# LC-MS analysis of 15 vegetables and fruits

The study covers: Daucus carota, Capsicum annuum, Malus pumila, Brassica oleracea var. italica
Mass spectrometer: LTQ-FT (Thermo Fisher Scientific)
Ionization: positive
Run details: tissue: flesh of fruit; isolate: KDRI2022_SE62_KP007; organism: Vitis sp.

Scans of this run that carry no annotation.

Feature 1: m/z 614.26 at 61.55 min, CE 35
323.19 / 457; 397.07 / 255; 507.61 / 251; 525.42 / 313; 561.41 / 291; 568.19 / 263; 576.66 / 472; 582.51 / 260
596.34 / 1000; 597.31 / 470

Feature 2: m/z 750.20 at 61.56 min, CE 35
457.18 / 362; 526.12 / 401; 554.09 / 335; 561.25 / 291; 673.55 / 1000; 700.24 / 196; 710.19 / 844; 713.97 / 426
729.90 / 303; 731.64 / 796

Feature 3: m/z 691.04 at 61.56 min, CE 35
276.98 / 368; 308.98 / 549; 409.31 / 410; 431.29 / 359; 455.29 / 392; 558.33 / 418; 635.31 / 579; 658.29 / 368
672.03 / 1000; 673.20 / 715

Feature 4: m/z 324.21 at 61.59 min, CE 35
212.02 / 37; 268.14 / 1000; 306.01 / 13

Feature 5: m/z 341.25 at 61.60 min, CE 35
109.04 / 22; 120.97 / 25; 134.98 / 27; 146.96 / 24; 209.07 / 25; 247.25 / 51; 283.12 / 27; 305.22 / 48
313.18 / 23; 323.25 / 1000

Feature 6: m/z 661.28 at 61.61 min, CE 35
325.21 / 123; 357.13 / 53; 359.31 / 44; 476.09 / 54; 508.20 / 223; 511.98 / 40; 531.46 / 56; 611.34 / 119
629.24 / 1000; 643.19 / 632

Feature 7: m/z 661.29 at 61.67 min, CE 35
325.13 / 86; 494.21 / 40; 496.13 / 54; 508.37 / 80; 522.42 / 50; 524.25 / 32; 537.99 / 39; 585.17 / 75
629.23 / 1000; 643.28 / 336

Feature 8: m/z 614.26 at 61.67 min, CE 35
210.25 / 182; 480.50 / 195; 524.42 / 295; 554.55 / 184; 555.27 / 190; 567.40 / 203; 569.84 / 358; 575.82 / 423
590.50 / 202; 596.54 / 1000

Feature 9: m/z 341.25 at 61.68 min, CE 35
108.97 / 51; 120.98 / 41; 134.98 / 37; 209.05 / 37; 247.29 / 57; 281.28 / 27; 283.24 / 34; 295.13 / 30
305.28 / 45; 323.24 / 1000

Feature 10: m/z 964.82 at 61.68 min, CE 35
343.42 / 1000; 466.15 / 355; 586.90 / 493; 612.23 / 476; 682.26 / 251; 697.41 / 165; 913.36 / 193; 928.86 / 207
946.18 / 236; 949.37 / 406

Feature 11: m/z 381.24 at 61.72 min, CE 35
193.19 / 40; 251.07 / 33; 290.82 / 46; 293.11 / 71; 305.03 / 38; 321.19 / 79; 322.74 / 49; 323.38 / 60
334.94 / 42; 363.24 / 1000

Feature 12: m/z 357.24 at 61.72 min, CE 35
208.92 / 34; 211.06 / 18; 225.07 / 30; 227.08 / 29; 245.20 / 23; 283.09 / 43; 315.76 / 54; 321.20 / 94
325.30 / 18; 339.24 / 1000

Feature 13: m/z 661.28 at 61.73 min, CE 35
325.18 / 103; 356.90 / 53; 476.28 / 31; 494.03 / 44; 508.34 / 171; 522.27 / 52; 611.31 / 56; 629.24 / 1000
641.97 / 54; 643.32 / 607

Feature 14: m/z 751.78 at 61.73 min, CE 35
390.14 / 318; 430.28 / 511; 479.12 / 434; 631.31 / 416; 650.36 / 405; 663.30 / 381; 706.85 / 341; 715.41 / 601
733.23 / 828; 733.95 / 1000

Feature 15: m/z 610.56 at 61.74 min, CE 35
283.46 / 252; 302.29 / 382; 310.26 / 239; 406.26 / 309; 509.38 / 426; 553.19 / 323; 581.00 / 379; 586.61 / 463
592.13 / 1000; 593.43 / 748

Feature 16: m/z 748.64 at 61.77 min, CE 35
300.17 / 387; 384.10 / 169; 512.81 / 238; 537.81 / 478; 568.09 / 466; 646.99 / 686; 648.04 / 439; 690.17 / 1000
702.02 / 315; 748.85 / 180

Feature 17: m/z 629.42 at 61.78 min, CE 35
326.98 / 270; 401.32 / 244; 417.08 / 210; 459.22 / 208; 515.56 / 230; 569.61 / 240; 590.25 / 394; 593.24 / 366
611.00 / 1000; 620.19 / 251

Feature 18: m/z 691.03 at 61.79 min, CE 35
399.20 / 454; 413.41 / 501; 425.96 / 784; 637.70 / 767; 645.87 / 750; 654.55 / 486; 661.41 / 621; 663.81 / 945
672.23 / 1000; 682.94 / 669

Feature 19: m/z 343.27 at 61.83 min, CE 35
255.15 / 12; 269.33 / 13; 307.20 / 44; 325.33 / 1000; 334.08 / 12

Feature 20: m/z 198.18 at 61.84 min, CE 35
68.83 / 406; 80.87 / 490; 82.87 / 1000; 92.90 / 464; 94.97 / 538; 96.93 / 855; 99.98 / 429; 106.90 / 474
113.94 / 351; 121.01 / 529

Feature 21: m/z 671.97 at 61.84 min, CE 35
371.13 / 391; 436.89 / 557; 494.43 / 483; 555.42 / 444; 572.60 / 526; 576.19 / 511; 634.19 / 495; 636.22 / 476
653.24 / 623; 653.91 / 1000

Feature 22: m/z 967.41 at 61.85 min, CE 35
367.46 / 332; 805.25 / 1000; 967.61 / 555

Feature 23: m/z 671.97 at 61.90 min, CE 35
327.27 / 196; 369.18 / 161; 423.28 / 479; 437.60 / 192; 485.46 / 186; 533.26 / 178; 555.15 / 193; 581.73 / 238
593.83 / 405; 653.48 / 1000

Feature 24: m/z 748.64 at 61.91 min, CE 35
303.25 / 216; 316.45 / 361; 369.00 / 404; 467.12 / 284; 529.72 / 290; 540.86 / 311; 622.38 / 387; 711.99 / 367
716.62 / 1000; 730.22 / 431

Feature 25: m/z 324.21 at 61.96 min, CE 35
212.06 / 31; 268.15 / 1000; 306.20 / 12

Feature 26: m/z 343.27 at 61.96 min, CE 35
211.18 / 11; 254.99 / 14; 307.29 / 53; 325.20 / 1000

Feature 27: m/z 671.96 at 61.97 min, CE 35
198.02 / 244; 340.72 / 157; 377.18 / 260; 391.63 / 154; 511.47 / 159; 519.32 / 121; 566.56 / 171; 586.16 / 184
623.55 / 279; 653.61 / 1000

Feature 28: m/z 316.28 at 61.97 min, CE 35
227.07 / 51; 229.26 / 38; 250.36 / 50; 274.84 / 70; 280.27 / 446; 281.21 / 58; 298.16 / 1000; 299.01 / 169
306.91 / 67; 307.55 / 53

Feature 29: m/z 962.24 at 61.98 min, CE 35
652.62 / 233; 808.61 / 253; 903.63 / 412; 914.86 / 572; 924.26 / 861; 943.51 / 1000

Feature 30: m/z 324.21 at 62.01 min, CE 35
212.13 / 32; 268.12 / 1000; 306.24 / 13

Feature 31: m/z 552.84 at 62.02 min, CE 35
367.35 / 352; 386.87 / 384; 409.32 / 594; 495.12 / 330; 515.63 / 396; 517.20 / 396; 529.53 / 544; 535.39 / 1000
538.70 / 329; 543.92 / 476

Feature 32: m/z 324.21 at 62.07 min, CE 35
212.01 / 30; 268.14 / 1000; 306.23 / 15

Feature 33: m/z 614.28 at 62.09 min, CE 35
238.07 / 269; 351.93 / 243; 415.52 / 507; 463.64 / 313; 482.60 / 416; 550.85 / 227; 594.95 / 249; 596.04 / 1000
602.52 / 573; 608.62 / 209

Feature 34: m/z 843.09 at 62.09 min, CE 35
423.76 / 623; 454.54 / 490; 508.38 / 621; 535.97 / 401; 581.03 / 804; 630.26 / 743; 690.10 / 666; 807.75 / 1000
810.27 / 572; 825.95 / 519

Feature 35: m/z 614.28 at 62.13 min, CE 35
265.03 / 119; 328.13 / 236; 415.52 / 208; 485.52 / 120; 555.16 / 147; 570.00 / 208; 577.45 / 196; 586.45 / 233
596.09 / 1000; 597.14 / 363

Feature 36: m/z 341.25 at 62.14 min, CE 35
121.07 / 39; 146.97 / 22; 149.04 / 26; 197.01 / 27; 209.14 / 26; 247.28 / 35; 295.06 / 25; 299.17 / 24
305.25 / 42; 323.23 / 1000

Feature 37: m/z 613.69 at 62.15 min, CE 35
177.26 / 548; 253.14 / 472; 455.27 / 462; 457.38 / 451; 516.87 / 669; 553.49 / 1000; 567.67 / 541; 584.73 / 550
595.44 / 844; 596.34 / 849

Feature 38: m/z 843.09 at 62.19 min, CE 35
291.98 / 434; 319.05 / 205; 406.36 / 240; 565.15 / 424; 597.07 / 223; 783.67 / 309; 785.34 / 446; 822.86 / 1000

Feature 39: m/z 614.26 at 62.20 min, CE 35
466.28 / 511; 470.22 / 321; 526.44 / 239; 554.47 / 463; 568.02 / 400; 572.09 / 522; 578.27 / 323; 595.90 / 690
596.93 / 1000; 605.92 / 252

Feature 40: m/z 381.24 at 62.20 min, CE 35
193.12 / 46; 223.12 / 62; 263.11 / 43; 267.13 / 44; 293.22 / 138; 307.27 / 98; 321.25 / 113; 323.19 / 71
345.16 / 44; 363.25 / 1000

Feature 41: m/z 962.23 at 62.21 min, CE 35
559.48 / 580; 904.34 / 1000; 943.47 / 299; 962.48 / 803

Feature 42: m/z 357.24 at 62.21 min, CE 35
196.96 / 19; 208.98 / 21; 223.19 / 16; 245.33 / 19; 263.20 / 27; 283.15 / 38; 315.99 / 51; 321.27 / 76
339.26 / 1000; 348.01 / 34

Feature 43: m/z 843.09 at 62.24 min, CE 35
533.47 / 557; 576.06 / 393; 629.27 / 276; 669.70 / 1000; 697.02 / 399; 746.81 / 316; 778.71 / 877; 783.90 / 738
785.63 / 286; 814.67 / 279

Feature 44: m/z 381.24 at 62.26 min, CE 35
209.00 / 40; 237.11 / 39; 251.18 / 38; 253.03 / 36; 291.06 / 36; 293.19 / 49; 321.14 / 110; 323.18 / 65
335.25 / 52; 363.35 / 1000

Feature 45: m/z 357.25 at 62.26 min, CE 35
209.16 / 76; 241.58 / 25; 245.23 / 43; 263.26 / 27; 267.25 / 28; 283.15 / 24; 311.21 / 34; 315.18 / 41
321.36 / 105; 339.24 / 1000

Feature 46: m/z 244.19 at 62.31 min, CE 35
226.14 / 1000

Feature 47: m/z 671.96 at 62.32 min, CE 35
293.19 / 415; 351.01 / 391; 439.27 / 346; 481.57 / 373; 537.24 / 371; 611.45 / 346; 628.34 / 487; 648.94 / 410
653.36 / 1000; 666.20 / 377

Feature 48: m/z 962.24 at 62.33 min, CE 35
541.42 / 627; 649.59 / 392; 799.82 / 1000; 941.89 / 315

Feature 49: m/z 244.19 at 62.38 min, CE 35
226.09 / 1000

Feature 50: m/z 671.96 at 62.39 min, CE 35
295.00 / 236; 379.24 / 272; 437.51 / 200; 551.42 / 333; 553.50 / 284; 571.52 / 226; 630.56 / 208; 653.32 / 1000
653.96 / 427; 654.91 / 468

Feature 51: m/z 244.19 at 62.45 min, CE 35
226.10 / 1000

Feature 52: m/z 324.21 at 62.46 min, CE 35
212.13 / 29; 268.15 / 1000; 306.09 / 16

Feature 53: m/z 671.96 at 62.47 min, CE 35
229.22 / 822; 325.28 / 822; 473.33 / 449; 528.36 / 495; 540.17 / 496; 564.44 / 415; 627.24 / 534; 627.91 / 868
653.35 / 1000; 659.05 / 404

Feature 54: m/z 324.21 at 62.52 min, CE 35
212.07 / 31; 268.12 / 1000; 306.06 / 14

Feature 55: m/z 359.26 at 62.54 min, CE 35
247.19 / 46; 251.08 / 36; 269.20 / 31; 271.13 / 82; 285.16 / 49; 295.73 / 31; 299.26 / 35; 323.28 / 153
336.43 / 69; 341.18 / 1000

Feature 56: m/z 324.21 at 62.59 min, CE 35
212.07 / 33; 268.18 / 1000; 306.20 / 15

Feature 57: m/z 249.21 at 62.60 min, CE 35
100.87 / 73; 114.89 / 490; 116.89 / 130; 132.81 / 39; 172.47 / 155; 173.08 / 1000; 174.96 / 121; 189.03 / 25
191.09 / 30; 231.12 / 129

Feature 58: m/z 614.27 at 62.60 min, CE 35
327.31 / 308; 357.00 / 221; 369.94 / 177; 431.57 / 318; 464.76 / 291; 515.65 / 201; 573.18 / 262; 578.99 / 164
595.80 / 1000; 596.51 / 470

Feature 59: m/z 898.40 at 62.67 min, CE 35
275.26 / 12; 300.42 / 64; 318.42 / 14; 560.07 / 156; 560.68 / 36; 736.26 / 1000; 835.86 / 12; 862.27 / 17

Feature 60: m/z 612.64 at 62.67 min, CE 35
205.35 / 240; 381.90 / 297; 507.25 / 235; 508.96 / 227; 522.47 / 249; 555.35 / 256; 574.07 / 320; 594.50 / 1000
595.68 / 301; 604.62 / 500
